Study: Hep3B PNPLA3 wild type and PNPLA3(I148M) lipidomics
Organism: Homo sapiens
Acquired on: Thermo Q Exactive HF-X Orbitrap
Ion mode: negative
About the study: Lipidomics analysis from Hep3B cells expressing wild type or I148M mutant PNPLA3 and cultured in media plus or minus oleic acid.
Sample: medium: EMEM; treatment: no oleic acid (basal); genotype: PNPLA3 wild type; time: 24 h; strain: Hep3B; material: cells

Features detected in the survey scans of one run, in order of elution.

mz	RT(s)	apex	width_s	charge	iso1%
930.623	733	1.1e5	16	-	-
742.632	733	1.0e5	24	-	-
454.435	733	6.1e4	15	-	-
310.931	733	5.0e4	16	-	-
219.878	733	4.7e4	17	-	-
212.910	733	4.7e4	11	-	-
203.141	733	4.0e4	7	-	-
921.513	733	3.9e4	6	-	-
815.604	734	2.5e5	31	-	-
896.499	734	1.5e5	11	-	-
495.478	734	7.1e4	15	1	51
850.503	734	5.6e4	10	-	-
926.520	734	4.1e4	7	-	-
716.616	734	3.9e4	10	-	-
825.634	735	2.7e5	12	1	52
903.602	735	9.0e4	10	-	-
228.905	735	3.9e4	8	-	-
316.948	735	3.6e4	9	-	-
777.635	736	2.2e5	31	-	-
329.033	736	1.1e5	14	-	-
765.553	736	7.5e4	10	-	-
264.934	736	5.7e4	11	-	-
893.611	736	4.5e4	10	-	-
877.645	736	3.7e4	6	-	-
1597.126	736	3.7e4	6	-	-
931.627	737	5.9e4	13	-	-
232.931	737	4.1e4	11	-	-
232.986	737	3.7e4	10	-	-
242.943	738	1.8e5	27	-	-
799.551	738	1.5e5	7	-	-
271.016	738	6.3e4	11	-	-
806.669	738	3.9e4	7	-	-
800.546	739	2.7e5	27	1	39
769.571	739	1.3e5	16	-	-
910.579	739	8.1e4	13	-	-
1249.778	739	4.0e4	4	1	69
991.570	739	3.7e4	6	-	-
812.582	740	2.9e5	8	-	-
698.514	740	9.5e4	8	-	-
227.092	740	5.1e4	21	-	-
